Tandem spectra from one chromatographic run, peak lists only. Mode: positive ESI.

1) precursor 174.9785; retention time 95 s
strong (>30%): 174.9824
medium (5-30%): 135.0202 148.0234 154.0796 156.9602 158.0080
weak (<5%): 97.9964 138.9500 154.0580 157.0040

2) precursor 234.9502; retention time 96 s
strong (>30%): 216.9424 219.0536 234.9532
medium (5-30%): 115.0048 151.0291 191.0577 198.9332 207.0352 207.0539 209.0691

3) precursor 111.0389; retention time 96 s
strong (>30%): 77.9990 79.0191 88.0246 91.0311 97.0293

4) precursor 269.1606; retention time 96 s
strong (>30%): 234.9457 239.1568 252.9609
medium (5-30%): 117.0949 136.1074 157.0852 185.8994 213.9219 242.9176 250.9272

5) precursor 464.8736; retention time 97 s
strong (>30%): 332.8656 368.8841 374.8180 428.8514 446.8589 464.8722
medium (5-30%): 350.8786 392.8296 410.8487 429.8669

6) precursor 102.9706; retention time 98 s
strong (>30%): 84.9603 102.9697
medium (5-30%): 79.0168 88.0215 97.0261 97.0751
weak (<5%): 84.9947

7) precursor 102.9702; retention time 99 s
strong (>30%): 84.9600
medium (5-30%): 79.0173 82.0199

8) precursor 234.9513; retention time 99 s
strong (>30%): 234.9508
medium (5-30%): 115.0070 146.9193 180.0359 190.0093 191.0636 198.9252 209.0794 216.9453 219.0555

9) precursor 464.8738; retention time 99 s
strong (>30%): 374.8200 375.8141 410.8360 428.8574 446.8627 447.8531 464.8722
medium (5-30%): 241.9353 360.8687 448.9613

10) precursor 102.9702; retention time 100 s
strong (>30%): 84.9593 102.9698
medium (5-30%): 79.0199 88.0217

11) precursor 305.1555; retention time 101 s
strong (>30%): 305.1565
medium (5-30%): 166.0746 216.8838 233.9031 237.0573 261.1807 277.9405 281.9286 296.9426 303.1502

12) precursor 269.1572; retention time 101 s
strong (>30%): 234.9492 250.9367 252.9677 269.1594
medium (5-30%): 157.0828 191.9412 216.9463 235.0051 239.1525 250.8678

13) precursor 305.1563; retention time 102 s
strong (>30%): 305.1579
medium (5-30%): 133.0169 166.0845 200.9494 209.0330 209.0709 261.1212 264.8848 269.9149 280.9258

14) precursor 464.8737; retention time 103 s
strong (>30%): 314.8506 369.8786 374.8283 428.8526 446.8677 464.8730
medium (5-30%): 266.8507 332.8640 368.8869 430.8555

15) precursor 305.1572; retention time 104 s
strong (>30%): 305.1596
medium (5-30%): 155.1089 166.0898 188.0854 204.8829 209.0488 211.0695 231.9388 267.9143 296.9308

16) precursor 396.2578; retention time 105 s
strong (>30%): 158.1169 239.1490
medium (5-30%): 95.0846 159.1179 191.0632 239.2030 240.1536 343.8928 348.0914 396.2585

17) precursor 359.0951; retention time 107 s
strong (>30%): 263.1068
medium (5-30%): 193.0619 205.8776 219.0763 264.1120 331.2245
weak (<5%): 266.8643 271.9264 299.9125 310.9110

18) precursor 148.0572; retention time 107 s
strong (>30%): 139.0514 148.0567
medium (5-30%): 104.0320 105.0349 117.0396 126.0437
weak (<5%): 122.0392 127.0492

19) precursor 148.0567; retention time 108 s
strong (>30%): 139.0519 148.0576
medium (5-30%): 105.0403 117.0392 126.0436
weak (<5%): 119.0031 130.0087 134.0308 137.0103 137.0584

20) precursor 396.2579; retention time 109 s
strong (>30%): 158.1169 159.1215 239.1490 351.1318 396.2554
medium (5-30%): 123.0785 227.9009 307.1087 347.8437 354.9378

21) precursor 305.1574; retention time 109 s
strong (>30%): 305.1575
medium (5-30%): 85.1161 211.0678 229.0322 230.9319 231.8695 233.0699 261.1238 283.7038 303.1364

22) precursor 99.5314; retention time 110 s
strong (>30%): 79.0180 88.0222 97.0292 98.0221

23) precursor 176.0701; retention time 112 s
strong (>30%): 176.0704
medium (5-30%): 106.9949 132.0415 154.0576 158.0019
weak (<5%): 126.0415 153.9573 156.9671 158.9662 163.9621

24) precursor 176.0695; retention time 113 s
strong (>30%): 176.0705
medium (5-30%): 154.0594
weak (<5%): 113.0651 132.0428 139.0547 141.0491 149.0071 155.0598 158.0018 166.0633

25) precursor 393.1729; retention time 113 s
strong (>30%): 393.1738
medium (5-30%): 140.1171 208.9966 219.2129 300.9714 346.8654 355.8797 356.8847 361.1461 363.1222

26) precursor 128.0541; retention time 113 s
strong (>30%): 92.9854 96.0327 99.0037 105.0379 110.0021 113.9972 114.0464 115.0002 117.0147 118.0244

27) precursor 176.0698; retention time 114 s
strong (>30%): 176.0698
medium (5-30%): 132.0454 154.0558
weak (<5%): 106.9916 113.0349 120.9542 127.0112 137.0117 148.0596 163.0352

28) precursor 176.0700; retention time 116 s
strong (>30%): 176.0702
medium (5-30%): 154.0575
weak (<5%): 106.9921 110.0306 126.0462 132.0431 141.0495 143.0448 145.0545 156.9705

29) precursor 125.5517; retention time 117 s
strong (>30%): 84.9589 95.0173 106.9940 110.9726
medium (5-30%): 93.0234 116.9059

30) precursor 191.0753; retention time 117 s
strong (>30%): 191.0746
medium (5-30%): 125.9857 138.0440 143.9987 145.0510 147.0500 153.9475 160.0591 162.0092
weak (<5%): 167.0340

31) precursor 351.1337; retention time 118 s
strong (>30%): 156.9962 191.0595 233.0528 237.0678 255.0507 263.0810 307.0992 311.9193 323.1628 349.1906

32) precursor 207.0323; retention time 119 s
strong (>30%): 175.0119 184.0178 188.9741 193.0200
medium (5-30%): 127.0528 134.9471 166.0566 176.0755 193.9904 194.0851

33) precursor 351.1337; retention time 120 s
strong (>30%): 191.0590 207.0586 237.0675 263.0829 273.0524 307.1069 333.0276 349.1796
medium (5-30%): 189.0441 209.0808

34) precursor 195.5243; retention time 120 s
strong (>30%): 133.0865 176.9830
medium (5-30%): 97.9903 158.9720 166.0036 167.9992 169.1319 175.0104 176.0650 193.0248

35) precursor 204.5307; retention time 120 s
strong (>30%): 165.0225 174.0274 176.0712 184.0174 184.9661 193.0758
medium (5-30%): 125.0622 151.0410 181.0052 185.9715

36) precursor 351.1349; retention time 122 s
strong (>30%): 349.1834 351.1369
medium (5-30%): 252.8683 274.9821 307.1075 307.1393 318.9606 332.1771 333.0277 334.9104

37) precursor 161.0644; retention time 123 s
strong (>30%): 161.0645
medium (5-30%): 126.0434 139.0518 148.0558
weak (<5%): 100.9901 113.0360 117.0391 119.0028 135.0512 145.0160

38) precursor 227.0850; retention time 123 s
strong (>30%): 161.0637 227.0874
medium (5-30%): 110.9755 128.9847 139.0441 142.9611 160.9872 184.9730 196.0727
weak (<5%): 174.0201

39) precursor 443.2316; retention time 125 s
strong (>30%): 161.0650 302.1491

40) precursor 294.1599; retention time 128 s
strong (>30%): 131.0599 153.0779 234.1838 280.1924
medium (5-30%): 158.1169 187.0280 211.0715 227.0899 283.1772 283.2046

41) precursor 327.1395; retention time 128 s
strong (>30%): 307.1345 308.1317 327.1417
medium (5-30%): 175.0530 193.0653 219.0832 283.1746
weak (<5%): 194.0685 262.9208 325.1386

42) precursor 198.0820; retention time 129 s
strong (>30%): 198.0832
medium (5-30%): 154.0546 176.0702
weak (<5%): 145.0487 171.0327 174.9801 178.9832 181.0385 193.0484 194.9814

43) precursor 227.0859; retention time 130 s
strong (>30%): 227.0872
medium (5-30%): 133.0394 137.0353 161.0661 184.9684 189.0624 200.9518 204.9576 207.9824 211.0688

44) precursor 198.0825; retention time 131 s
strong (>30%): 198.0835
medium (5-30%): 154.0578 176.0701
weak (<5%): 132.0442 145.0155 145.0528 174.9841 175.0259 189.0417 193.0383

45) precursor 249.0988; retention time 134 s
strong (>30%): 249.0981
medium (5-30%): 207.0560 233.0872
weak (<5%): 145.0170 189.0433 225.0676 227.0848 230.9355 231.0541 239.9344

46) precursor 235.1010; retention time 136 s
strong (>30%): 235.1000
medium (5-30%): 160.0569 182.0690 204.0844 213.0887 219.0538
weak (<5%): 151.0548 191.0617 207.0571 225.0654

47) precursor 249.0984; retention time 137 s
strong (>30%): 183.0782 249.0994
medium (5-30%): 145.0170 151.0505 158.0401 189.0415
weak (<5%): 100.9909 147.0472 198.0694 233.0825

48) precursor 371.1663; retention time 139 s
strong (>30%): 193.0659 351.1588
medium (5-30%): 175.0541 194.0681 263.1074 352.1637 369.1707 371.1645
weak (<5%): 219.0817 353.1643

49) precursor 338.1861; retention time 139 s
strong (>30%): 175.0896
medium (5-30%): 153.0761 154.0804 176.0860 217.0881 261.1165 262.1234 327.2036
weak (<5%): 183.0778

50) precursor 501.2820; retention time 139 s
strong (>30%): 175.0893 338.1866
medium (5-30%): 176.0925 261.1156 327.2018 338.6867 339.1863 349.1702 350.1685
weak (<5%): 262.1190

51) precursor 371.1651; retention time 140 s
strong (>30%): 193.0641 263.1085 351.1590 352.1622
medium (5-30%): 175.0518 299.9055 327.2020 354.8873 369.1695 371.1632

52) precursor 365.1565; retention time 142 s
strong (>30%): 321.0119 365.1549
medium (5-30%): 158.1151 211.9630 263.0875 276.8287 318.0963 321.1152 339.8566 358.0034

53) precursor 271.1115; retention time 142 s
strong (>30%): 271.1116
medium (5-30%): 174.0504 189.0407 207.0563 233.0752 234.9481 255.1000
weak (<5%): 219.0844 249.0948 252.9601

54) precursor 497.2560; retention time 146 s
strong (>30%): 497.2575
medium (5-30%): 277.0995 321.1172 409.1688
weak (<5%): 130.1541 175.0965 232.0548 365.1410 398.8660 410.1618

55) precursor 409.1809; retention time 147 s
strong (>30%): 409.1822
weak (<5%): 189.0419 207.0581 233.0682 251.0802 277.0967 321.1211 365.1493

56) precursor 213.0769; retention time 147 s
strong (>30%): 213.0783
medium (5-30%): 116.9653 138.0330 147.0384 160.0443 182.0584 193.9267 203.0746 204.0667 206.0228

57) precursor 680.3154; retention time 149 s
strong (>30%): 409.1741
medium (5-30%): 365.1476 410.1783 680.3151
weak (<5%): 233.0720

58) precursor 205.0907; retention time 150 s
strong (>30%): 205.0905
medium (5-30%): 161.0658 183.0775
weak (<5%): 139.0528 163.0292 174.0746 184.0599 184.0905 185.0692 189.0432

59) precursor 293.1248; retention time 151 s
strong (>30%): 293.1251
medium (5-30%): 277.1103
weak (<5%): 145.0154 163.0282 189.0509 207.0547 224.0787 233.0717 251.0802 271.1114

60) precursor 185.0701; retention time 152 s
strong (>30%): 84.9585 125.9871 143.9953 162.0041 175.9472 185.0722
medium (5-30%): 120.9813 148.9788 160.9724 161.9661

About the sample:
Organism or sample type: Homo sapiens
Instrument: maXis
Study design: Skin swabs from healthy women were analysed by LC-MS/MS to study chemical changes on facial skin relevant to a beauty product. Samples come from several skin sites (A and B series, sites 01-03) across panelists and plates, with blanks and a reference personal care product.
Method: C18 reverse phase, ESI positive, maXis
Clinical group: healthy
Extract: ethanol-water 1:1
Material: facial skin swab
Project: Shiseido skin samples
MassIVE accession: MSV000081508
